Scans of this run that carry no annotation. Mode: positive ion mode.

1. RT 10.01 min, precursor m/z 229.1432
111.1222 <6>
129.0769 <33>
141.1374 <3>
147.0719 <40>
173.0826 <3>
183.0629 <3>
185.0023 <4>
186.1172 <2>
187.0562 <6>
193.0913 <12>
197.0421 <9>
199.0827 <2>
201.0156 <9>
211.1332 <100>

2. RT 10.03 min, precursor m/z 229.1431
83.0683 <5>
101.0380 <3>
111.0543 <8>
129.0233 <36>
141.0627 <5>
147.0276 <44>
183.0099 <4>
185.0455 <4>
186.1160 <3>
187.0303 <5>
193.0628 <11>
196.9884 <8>
201.0374 <10>
211.1225 <100>

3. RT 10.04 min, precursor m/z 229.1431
111.1139 <6>
129.0849 <31>
141.0858 <3>
147.0507 <42>
173.1061 <2>
183.0985 <4>
185.0597 <4>
186.0774 <5>
187.0439 <7>
193.1617 <11>
197.0645 <9>
199.1214 <3>
200.9619 <10>
211.1260 <100>

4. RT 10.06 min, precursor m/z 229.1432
88.1163 <3>
129.0943 <36>
141.1824 <4>
147.0890 <45>
173.1040 <3>
183.1637 <3>
185.1027 <4>
186.0907 <6>
187.0908 <6>
193.1636 <10>
197.0942 <7>
201.1135 <7>
211.1548 <100>
212.1289 <3>

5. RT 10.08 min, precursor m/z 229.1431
101.1319 <3>
111.0827 <8>
129.0564 <31>
141.1242 <4>
147.0822 <40>
183.0116 <3>
186.0715 <5>
187.0961 <5>
193.1312 <13>
197.0198 <7>
199.1062 <3>
201.0385 <7>
211.1462 <100>
212.1639 <4>

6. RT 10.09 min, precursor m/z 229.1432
111.1460 <6>
129.0348 <32>
141.0894 <4>
147.0792 <44>
183.1326 <4>
185.0762 <4>
186.0052 <4>
187.0837 <5>
193.0751 <12>
197.0163 <11>
199.0091 <3>
201.1252 <6>
211.1191 <100>
212.0764 <3>

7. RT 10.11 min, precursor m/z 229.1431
111.1121 <7>
129.0672 <36>
141.1857 <3>
147.0717 <40>
173.1040 <2>
183.0895 <3>
185.0385 <4>
186.0520 <4>
187.1024 <5>
193.1449 <12>
197.0360 <8>
199.0751 <3>
201.1080 <6>
211.1416 <100>

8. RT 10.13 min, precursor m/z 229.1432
101.1372 <3>
111.0722 <6>
129.0744 <31>
141.1747 <5>
147.0699 <39>
183.0276 <4>
185.1354 <3>
186.0455 <3>
187.0951 <4>
193.1059 <11>
197.0696 <10>
199.0627 <3>
201.0707 <4>
211.1147 <100>

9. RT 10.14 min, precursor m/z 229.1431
83.1100 <4>
111.1014 <6>
129.0933 <25>
141.1109 <3>
147.0822 <38>
182.9602 <3>
185.0987 <3>
187.1559 <4>
193.1253 <10>
197.0426 <9>
199.0957 <2>
201.0526 <4>
211.0883 <100>
212.0343 <3>

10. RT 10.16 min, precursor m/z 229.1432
83.1004 <3>
111.0293 <5>
129.0594 <30>
141.0838 <3>
147.0374 <39>
183.0779 <2>
185.1295 <3>
187.1288 <3>
193.0806 <10>
197.0344 <8>
201.0141 <4>
211.0831 <100>
212.0665 <2>
229.1432 <3>

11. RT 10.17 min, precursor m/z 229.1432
111.1034 <6>
129.0451 <25>
141.0520 <3>
147.0473 <34>
183.0635 <3>
185.0399 <4>
186.1317 <2>
187.2084 <4>
193.1056 <10>
197.0170 <10>
199.0886 <2>
201.0952 <3>
202.0751 <3>
211.0995 <100>

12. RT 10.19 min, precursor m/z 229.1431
111.1151 <5>
129.0593 <26>
141.0715 <5>
147.1049 <35>
173.1944 <2>
183.1036 <3>
185.0948 <3>
187.1430 <5>
193.1742 <12>
197.1478 <9>
201.0995 <3>
202.1286 <5>
211.1452 <100>
212.2640 <3>

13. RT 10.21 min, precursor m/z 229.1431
88.0728 <3>
129.0714 <34>
141.1143 <3>
147.0862 <47>
173.0098 <3>
183.0178 <3>
187.1273 <6>
193.1194 <12>
197.1105 <10>
199.0434 <3>
201.1081 <3>
202.0889 <6>
211.1426 <100>
212.1411 <4>

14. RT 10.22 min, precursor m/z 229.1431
129.1047 <32>
141.1149 <3>
147.0819 <38>
183.1188 <2>
185.0846 <3>
186.0788 <3>
187.2100 <5>
193.1715 <10>
197.0558 <8>
199.0802 <3>
201.1585 <3>
202.0682 <5>
211.1619 <100>
212.1949 <3>

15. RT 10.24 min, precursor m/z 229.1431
111.0999 <4>
129.1310 <30>
141.1689 <4>
147.0852 <37>
183.0466 <3>
185.0895 <3>
187.1444 <4>
193.0770 <9>
197.0688 <8>
199.0441 <3>
201.0386 <3>
202.0756 <6>
211.1396 <100>
212.2053 <2>

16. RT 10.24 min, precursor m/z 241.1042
179.1069 <36>
180.0946 <100>
181.0918 <42>
193.0763 <13>
194.0858 <64>
195.0443 <34>
197.0690 <22>
205.1530 <6>
209.0826 <33>
211.1636 <5>
213.0667 <12>
221.1565 <11>
222.1159 <99>
223.1247 <77>

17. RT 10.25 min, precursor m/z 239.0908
193.0844 <76>
221.1093 <100>

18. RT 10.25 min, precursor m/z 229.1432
83.0917 <3>
111.1305 <6>
129.0240 <33>
141.1014 <4>
147.0511 <45>
183.0884 <4>
185.0062 <4>
187.1427 <5>
193.0955 <12>
197.1002 <9>
201.1183 <3>
202.0698 <4>
211.1071 <100>
212.1515 <3>

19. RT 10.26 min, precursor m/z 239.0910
179.1182 <100>
193.0950 <58>
221.0830 <79>

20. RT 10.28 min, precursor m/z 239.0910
179.1096 <100>
193.0762 <59>
221.0879 <78>

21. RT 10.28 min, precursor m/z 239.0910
131.1498 <5>
179.0950 <90>
180.0711 <100>
182.1565 <2>
193.0858 <48>
194.0662 <66>
195.1346 <2>
196.0426 <1>
221.1235 <56>
222.0934 <100>

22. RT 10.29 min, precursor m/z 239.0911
179.1143 <100>
193.0981 <61>
220.2816 <1>
221.1122 <80>

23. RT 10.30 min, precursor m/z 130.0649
56.0530 <2>
74.0895 <62>
84.1031 <100>
85.0185 <17>
87.0108 <55>
99.0846 <9>
100.1357 <2>
101.0706 <5>
102.0871 <28>
109.1467 <2>
110.0127 <2>
111.0878 <1>
113.1048 <21>

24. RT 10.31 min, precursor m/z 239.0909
179.0793 <100>
193.0590 <59>
221.0660 <78>

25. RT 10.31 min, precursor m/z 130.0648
74.0541 <89>
84.0605 <100>
84.9542 <13>
85.9961 <10>
86.9950 <68>
88.1006 <6>
98.1373 <15>
99.0094 <7>
101.0192 <9>
102.1082 <35>
103.1390 <13>
109.1184 <3>
112.0969 <34>
113.0762 <12>

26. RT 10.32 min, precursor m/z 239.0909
179.1023 <100>
193.0919 <60>
221.0986 <82>

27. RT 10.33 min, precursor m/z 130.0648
72.1036 <2>
84.0972 <100>
85.0946 <13>
86.0817 <11>
87.0466 <59>
98.0888 <13>
100.1369 <3>
101.0659 <4>
103.0767 <8>
109.1308 <4>
112.1197 <29>
113.1223 <12>

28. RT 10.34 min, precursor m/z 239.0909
179.0920 <100>
193.0810 <56>
195.1028 <1>
207.0907 <2>
211.1121 <1>
221.1046 <82>

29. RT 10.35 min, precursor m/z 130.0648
71.0383 <5>
73.0167 <1>
84.1097 <100>
85.0865 <19>
87.0818 <92>
88.1138 <15>
95.1094 <1>
99.0911 <11>
100.0571 <3>
101.1193 <10>
103.1072 <5>
112.1310 <26>
116.9361 <3>

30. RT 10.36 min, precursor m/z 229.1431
101.0839 <3>
111.0701 <6>
129.0837 <34>
141.1041 <4>
147.0772 <42>
173.1143 <2>
182.9989 <3>
186.0469 <3>
187.0940 <7>
193.1198 <10>
197.1289 <7>
201.1750 <5>
211.1432 <100>
212.1060 <3>

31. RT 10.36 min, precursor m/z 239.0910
131.1476 <11>
133.1044 <1>
157.1744 <4>
179.0750 <100>
182.1622 <3>
193.0623 <63>
195.0126 <2>
196.9646 <3>
203.1457 <1>
207.0083 <5>
209.1132 <1>
211.0244 <4>
221.0508 <88>

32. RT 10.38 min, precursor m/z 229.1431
83.1153 <5>
101.1352 <3>
111.1339 <6>
129.0799 <35>
141.1661 <4>
147.0763 <50>
155.2023 <3>
183.0130 <3>
185.1297 <3>
187.1126 <4>
193.1331 <12>
197.0349 <9>
201.1617 <4>
211.1674 <100>

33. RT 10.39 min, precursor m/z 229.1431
111.0729 <6>
129.0746 <38>
141.0934 <5>
147.0446 <46>
155.1401 <2>
159.0575 <2>
183.0823 <3>
185.1233 <2>
187.1035 <3>
193.1038 <12>
197.0524 <7>
201.1348 <5>
211.0998 <100>
212.1910 <3>

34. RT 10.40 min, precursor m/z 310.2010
91.0866 <5>
93.0890 <19>
107.0869 <4>
121.1195 <54>
131.0823 <8>
144.1239 <4>
149.0964 <41>
167.0960 <12>
251.1396 <100>
251.7521 <4>
277.2726 <12>
278.2911 <14>
292.2451 <5>
293.3315 <2>

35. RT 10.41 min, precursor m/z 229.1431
117.0519 <2>
129.0582 <40>
141.0848 <4>
147.0625 <48>
173.1845 <2>
183.0375 <3>
185.1136 <2>
187.1152 <7>
193.0821 <11>
197.0536 <7>
201.0961 <4>
202.0256 <2>
211.1149 <100>
212.0726 <4>

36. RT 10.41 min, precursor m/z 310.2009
125.1218 <1>
131.1477 <6>
149.1414 <39>
157.1557 <2>
167.1448 <12>
185.1577 <1>
195.0831 <2>
251.2036 <100>
277.3217 <11>
278.3233 <13>
291.2818 <2>
292.2966 <3>

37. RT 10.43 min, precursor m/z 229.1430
85.0675 <3>
88.0919 <3>
111.0888 <7>
129.1030 <36>
141.1001 <4>
147.0526 <49>
173.1488 <2>
183.1775 <5>
187.0799 <4>
193.0994 <11>
197.0524 <8>
201.0988 <4>
211.1342 <100>
212.1611 <4>

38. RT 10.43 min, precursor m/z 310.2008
91.0998 <4>
93.0781 <17>
107.1045 <3>
121.1214 <50>
131.0831 <6>
144.1044 <3>
149.0995 <37>
167.0704 <12>
194.9667 <2>
251.1424 <100>
277.2643 <13>
278.2681 <16>
292.2763 <4>
293.3466 <3>

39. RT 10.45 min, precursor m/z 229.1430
83.1025 <4>
85.0284 <6>
111.0653 <7>
129.0629 <35>
141.1204 <3>
147.0197 <49>
173.1239 <3>
185.0981 <3>
187.0817 <5>
193.1609 <10>
197.0905 <10>
201.1288 <6>
211.1210 <100>
212.1762 <4>

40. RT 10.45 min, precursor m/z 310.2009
91.0789 <4>
93.0682 <17>
107.0895 <3>
121.1292 <50>
131.0938 <7>
144.1156 <3>
149.0930 <36>
167.1062 <11>
194.9271 <2>
251.1371 <100>
277.2750 <22>
278.2596 <23>
292.2731 <6>
293.3010 <4>

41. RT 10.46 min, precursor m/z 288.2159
85.0279 <36>
127.1193 <15>
144.0947 <3>
211.0454 <1>
229.1610 <100>

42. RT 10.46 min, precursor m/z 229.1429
85.0493 <5>
101.1058 <3>
111.1366 <6>
129.0477 <37>
141.0737 <4>
147.0973 <45>
183.0466 <3>
185.0756 <3>
187.0787 <6>
193.0508 <14>
196.9978 <8>
201.1721 <7>
211.0995 <100>
212.0997 <6>

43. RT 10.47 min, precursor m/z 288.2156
85.0399 <34>
127.0981 <16>
144.1340 <3>
229.1670 <100>
270.2781 <1>

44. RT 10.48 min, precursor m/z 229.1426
85.0427 <6>
111.1191 <9>
129.0613 <41>
141.1482 <3>
147.0464 <47>
151.1624 <2>
183.1389 <3>
185.2343 <2>
187.1295 <9>
193.1876 <12>
197.0149 <11>
201.1235 <3>
211.1131 <100>
212.1839 <12>

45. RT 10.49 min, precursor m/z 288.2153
85.0704 <34>
127.1267 <15>
144.1375 <3>
229.1927 <100>
270.1996 <1>

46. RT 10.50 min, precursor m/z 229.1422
111.1409 <8>
127.1125 <2>
129.0691 <41>
141.1291 <4>
147.0505 <54>
151.1719 <3>
183.1479 <4>
186.1731 <3>
187.1684 <10>
193.1217 <13>
197.1611 <11>
201.1773 <3>
211.1470 <100>
212.2414 <13>

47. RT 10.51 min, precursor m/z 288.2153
85.0421 <34>
127.1209 <16>
144.0889 <2>
229.1412 <100>
270.2000 <2>

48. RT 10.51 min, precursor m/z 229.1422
85.0240 <3>
111.0999 <5>
129.0597 <28>
141.1617 <3>
147.0111 <41>
183.0897 <4>
185.2025 <3>
186.1531 <5>
187.1303 <7>
193.0813 <12>
197.1135 <9>
201.1347 <7>
211.1053 <100>
212.1936 <14>

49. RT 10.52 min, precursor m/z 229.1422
83.0852 <4>
88.0412 <3>
111.0322 <6>
129.0551 <33>
141.1190 <3>
147.0263 <45>
173.0381 <3>
187.0870 <9>
193.0589 <13>
197.1406 <9>
201.0658 <4>
202.1293 <3>
211.1064 <100>
212.1986 <10>

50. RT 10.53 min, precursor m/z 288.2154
85.0282 <35>
127.1249 <15>
144.0844 <2>
203.1232 <3>
228.2383 <1>
229.1469 <100>
242.1620 <1>
245.2513 <1>
256.2356 <2>
257.0289 <1>
270.2188 <4>
271.0673 <1>
273.0945 <1>
288.2175 <1>

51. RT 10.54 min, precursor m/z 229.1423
111.0720 <6>
129.0020 <33>
141.1693 <3>
147.0351 <37>
151.0068 <3>
183.0996 <2>
185.1463 <4>
187.1017 <8>
193.1230 <10>
197.1094 <6>
201.1210 <6>
202.1358 <2>
211.1488 <100>
212.2171 <5>

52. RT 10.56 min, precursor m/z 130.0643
74.1045 <12>
84.0825 <100>
85.0927 <7>
86.0661 <4>
87.0780 <34>
88.0590 <5>
97.1249 <3>
98.0752 <8>
99.0853 <3>
100.1006 <2>
103.1266 <3>
109.0884 <4>
110.1247 <2>
112.1303 <21>

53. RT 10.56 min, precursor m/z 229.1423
83.0510 <5>
101.1178 <4>
111.0404 <9>
129.0584 <41>
141.1833 <5>
147.0473 <50>
151.1138 <6>
183.1299 <5>
187.1789 <8>
193.1320 <11>
197.1003 <11>
201.0851 <4>
211.1270 <100>
212.1199 <8>

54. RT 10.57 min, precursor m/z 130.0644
70.0611 <8>
75.0490 <2>
84.0913 <100>
86.1005 <6>
87.0730 <37>
95.0825 <2>
98.1281 <6>
102.1026 <45>
116.0742 <2>

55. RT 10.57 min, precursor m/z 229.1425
101.1358 <4>
111.0695 <8>
129.0653 <35>
141.1052 <5>
147.0925 <43>
151.0628 <7>
183.1608 <6>
185.0762 <4>
187.1205 <7>
193.0818 <12>
197.0863 <11>
201.1206 <5>
211.1363 <100>
212.1020 <6>

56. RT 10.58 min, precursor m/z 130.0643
58.0858 <2>
70.0442 <4>
84.0658 <100>
85.0232 <18>
86.0356 <5>
87.0329 <27>
88.0648 <10>
91.1077 <8>
98.1318 <14>
103.0370 <3>
112.1308 <23>
113.1014 <14>

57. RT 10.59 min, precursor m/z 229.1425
111.0434 <8>
129.0736 <37>
141.1224 <7>
147.0659 <47>
151.1084 <5>
173.1707 <4>
183.0698 <5>
185.1122 <4>
187.0902 <10>
193.1351 <12>
197.0777 <8>
201.0917 <6>
211.1332 <100>
212.1635 <4>

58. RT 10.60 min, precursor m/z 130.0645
60.0601 <6>
61.0892 <6>
87.0356 <100>
91.1049 <7>
98.0655 <35>
103.0421 <9>

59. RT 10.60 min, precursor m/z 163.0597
89.0694 <2>
121.1084 <3>
131.0244 <13>
132.1295 <4>
133.0702 <100>
134.0538 <9>
135.0401 <12>
145.0171 <3>
149.0547 <11>

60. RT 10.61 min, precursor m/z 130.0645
70.0875 <32>
85.1023 <39>
86.0993 <37>
87.0837 <100>
90.9297 <8>
98.1059 <65>
99.0513 <26>
101.0005 <8>
103.1004 <23>
113.0696 <4>

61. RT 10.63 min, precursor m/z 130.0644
56.0844 <1>
84.0965 <100>
86.0952 <9>
87.0303 <30>
99.0843 <10>
101.0913 <2>
102.0600 <18>
103.1028 <5>
109.0755 <2>
111.1116 <1>
112.1077 <19>
114.0895 <2>

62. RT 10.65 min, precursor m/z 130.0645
70.0968 <6>
84.0951 <100>
85.0848 <20>
86.0964 <8>
87.0372 <59>
91.0747 <3>
98.1263 <24>
99.0309 <5>
101.0054 <3>
102.0800 <24>
103.1063 <8>
110.1195 <3>
113.1374 <11>
127.0555 <3>

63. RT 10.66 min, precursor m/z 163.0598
89.1250 <4>
107.0970 <9>
121.0787 <3>
131.0707 <7>
132.0389 <3>
133.0788 <100>
134.1222 <13>
135.0601 <12>
145.1241 <2>
148.9285 <9>
150.0259 <1>

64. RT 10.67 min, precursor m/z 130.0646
71.0718 <3>
84.1000 <100>
85.0999 <9>
86.0112 <13>
87.0420 <54>
98.0771 <19>
99.0557 <8>
100.0126 <3>
101.0861 <3>
103.0358 <3>
112.0679 <28>
113.0658 <17>

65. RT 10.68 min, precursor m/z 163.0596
89.1194 <4>
107.1243 <13>
119.1179 <2>
121.0985 <2>
130.9421 <10>
131.9241 <3>
133.0252 <100>
134.0469 <15>
135.0397 <13>
149.1608 <8>

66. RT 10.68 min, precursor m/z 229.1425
111.0516 <7>
129.0337 <39>
141.1131 <6>
146.9902 <41>
171.0111 <3>
183.1505 <4>
185.1693 <4>
186.0697 <3>
187.1048 <9>
193.0482 <12>
197.0786 <6>
201.0741 <5>
211.0931 <100>
212.1863 <5>

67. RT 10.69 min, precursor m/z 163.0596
107.1089 <11>
121.1325 <3>
130.9834 <8>
131.9395 <3>
133.0455 <100>
134.0592 <10>
135.1205 <11>
145.0786 <4>
149.0524 <9>
150.0693 <1>

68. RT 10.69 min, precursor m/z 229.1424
101.1285 <4>
111.1253 <6>
129.0500 <37>
141.0475 <4>
147.0665 <46>
182.9407 <5>
185.0038 <5>
187.0493 <6>
193.0825 <12>
197.0600 <10>
199.1014 <3>
201.1569 <9>
211.1027 <100>
212.1991 <5>

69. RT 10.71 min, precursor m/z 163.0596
105.0719 <1>
107.0799 <6>
121.0932 <2>
130.9513 <13>
131.9106 <4>
133.0518 <100>
134.0191 <12>
135.0424 <13>
145.1093 <3>
149.0092 <7>

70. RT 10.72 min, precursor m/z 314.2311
107.1391 <2>
135.1474 <12>
144.1445 <2>
153.1683 <19>
157.0894 <1>
171.2129 <3>
255.2362 <100>
296.2803 <1>

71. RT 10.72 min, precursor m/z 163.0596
121.1597 <3>
130.9711 <12>
131.9486 <5>
133.0717 <100>
134.0701 <11>
135.0371 <14>
145.0500 <2>
149.0419 <10>
150.0870 <2>

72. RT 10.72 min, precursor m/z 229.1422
70.0616 <15>
88.0700 <64>
102.0835 <13>
111.0908 <8>
129.0468 <47>
141.1193 <6>
147.0726 <52>
183.1532 <5>
187.0878 <8>
193.1039 <13>
197.0119 <11>
201.0627 <6>
211.1225 <100>
212.1602 <5>

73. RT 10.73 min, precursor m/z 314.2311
135.1386 <12>
153.1592 <19>
157.0908 <1>
171.1786 <2>
255.2247 <100>

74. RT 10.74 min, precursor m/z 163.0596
89.1160 <1>
121.0845 <4>
131.0163 <14>
132.0036 <6>
133.0289 <100>
134.0076 <10>
135.0610 <17>
145.1489 <4>
149.0388 <11>

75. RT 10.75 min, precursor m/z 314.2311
107.1291 <2>
135.1294 <11>
144.1042 <3>
153.1317 <21>
171.1591 <2>
255.1984 <100>
296.3298 <1>

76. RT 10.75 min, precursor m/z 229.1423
70.0734 <18>
88.0786 <94>
89.1046 <10>
111.0989 <6>
129.0774 <41>
147.0691 <50>
155.0625 <4>
185.1436 <4>
187.1178 <12>
193.1123 <8>
197.1288 <14>
201.1210 <7>
211.0771 <100>
212.1091 <4>

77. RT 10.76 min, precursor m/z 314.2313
135.1648 <10>
144.1253 <2>
153.1517 <16>
171.1538 <2>
255.2184 <100>
255.8188 <3>
282.3309 <1>

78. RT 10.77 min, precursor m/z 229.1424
70.0765 <17>
88.0698 <100>
89.0523 <6>
129.0040 <30>
147.1309 <39>
183.0272 <5>
185.2107 <7>
187.1610 <9>
193.1130 <10>
196.9719 <7>
199.0898 <5>
201.1057 <9>
211.0923 <84>
212.1346 <5>

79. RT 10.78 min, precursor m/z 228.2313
88.0927 <100>
88.9987 <4>
102.1299 <15>
172.1015 <3>
175.1259 <7>
182.2021 <3>
183.1951 <5>
184.2367 <3>
193.1632 <6>
196.0546 <4>
200.1709 <6>
201.1168 <3>
210.1405 <12>
211.1383 <7>

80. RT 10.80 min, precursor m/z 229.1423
88.0657 <63>
129.0404 <30>
141.1355 <8>
147.0593 <40>
169.1577 <4>
185.1342 <6>
186.1524 <6>
187.1204 <13>
193.1349 <10>
197.0578 <8>
199.0962 <3>
201.0276 <7>
211.1219 <100>
212.1136 <4>

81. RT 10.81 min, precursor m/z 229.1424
88.0929 <44>
111.1344 <5>
129.1539 <30>
147.0930 <42>
183.1574 <4>
185.1167 <4>
187.1363 <9>
193.1000 <13>
194.2088 <4>
197.0605 <10>
199.0965 <5>
201.0543 <5>
211.1110 <100>
212.1382 <5>

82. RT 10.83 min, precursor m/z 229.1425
88.0809 <24>
94.1105 <3>
111.0721 <11>
129.0521 <31>
147.0614 <40>
173.2212 <3>
186.1160 <3>
187.0995 <13>
193.1770 <9>
197.0802 <12>
201.1389 <6>
211.1147 <100>
212.1160 <5>
215.2114 <3>

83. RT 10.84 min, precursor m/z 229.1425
88.0577 <15>
111.1075 <8>
129.0375 <29>
141.0588 <4>
147.0535 <42>
173.0739 <4>
183.0808 <4>
185.0961 <4>
186.0164 <4>
187.0677 <13>
193.0913 <9>
196.9768 <11>
201.1694 <6>
211.1077 <100>

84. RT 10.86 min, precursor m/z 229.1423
111.0932 <7>
117.1221 <3>
129.0417 <28>
147.0174 <37>
173.1024 <3>
183.0682 <3>
185.1136 <4>
187.1679 <9>
193.0866 <11>
197.1077 <11>
199.0095 <3>
201.0671 <5>
211.1121 <100>
212.1353 <3>

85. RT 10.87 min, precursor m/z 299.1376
198.1463 <6>
226.2069 <9>
238.1961 <7>
239.1957 <14>
240.1927 <19>
254.2139 <17>
255.2213 <12>
256.2057 <6>
257.2174 <14>
271.2227 <100>
272.2041 <8>
281.2379 <9>
282.1931 <16>
284.1915 <28>

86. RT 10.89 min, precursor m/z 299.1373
225.1742 <6>
226.1978 <11>
238.2088 <8>
239.1971 <15>
240.1971 <19>
254.2228 <17>
255.2334 <13>
256.2318 <8>
257.2376 <15>
271.2275 <100>
272.2089 <12>
281.2549 <9>
282.2228 <18>
284.2263 <26>

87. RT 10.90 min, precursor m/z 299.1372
212.1318 <7>
226.1270 <13>
238.1742 <7>
239.1526 <16>
240.1334 <20>
254.1783 <17>
255.2053 <16>
256.1795 <8>
257.1775 <18>
271.1788 <100>
272.1778 <12>
281.1981 <10>
282.1906 <17>
284.1581 <29>

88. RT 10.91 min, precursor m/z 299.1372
212.1583 <7>
225.1462 <8>
226.1508 <14>
239.1754 <19>
240.1914 <21>
254.2076 <13>
255.2176 <16>
256.2393 <8>
257.2135 <19>
271.2062 <100>
272.2116 <12>
281.2175 <11>
282.1950 <16>
284.2077 <28>

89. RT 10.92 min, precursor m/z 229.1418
88.1225 <3>
111.0978 <7>
129.0977 <34>
141.1786 <4>
147.0170 <35>
169.1977 <10>
183.1743 <4>
187.0996 <11>
193.0893 <14>
194.1972 <5>
197.0272 <10>
201.0897 <7>
211.0919 <100>
212.1178 <8>

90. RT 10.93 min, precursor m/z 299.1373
212.1360 <9>
225.1329 <8>
226.1528 <16>
239.1702 <21>
240.1715 <25>
254.1751 <15>
255.1923 <17>
256.1770 <8>
257.1603 <18>
271.1844 <100>
272.1581 <13>
281.2439 <13>
282.1819 <17>
284.1744 <27>

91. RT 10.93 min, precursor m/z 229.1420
111.0564 <8>
129.0148 <36>
147.0160 <34>
169.1743 <11>
173.1362 <4>
183.2135 <5>
185.1609 <5>
187.1154 <8>
193.1498 <9>
194.1644 <4>
197.1490 <9>
201.1606 <7>
211.1126 <100>
212.0605 <5>

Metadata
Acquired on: LTQ Orbitrap Velos (Thermo Scientific)
Preparation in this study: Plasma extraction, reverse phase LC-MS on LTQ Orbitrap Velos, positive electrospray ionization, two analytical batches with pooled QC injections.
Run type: pooled QC
Dataset: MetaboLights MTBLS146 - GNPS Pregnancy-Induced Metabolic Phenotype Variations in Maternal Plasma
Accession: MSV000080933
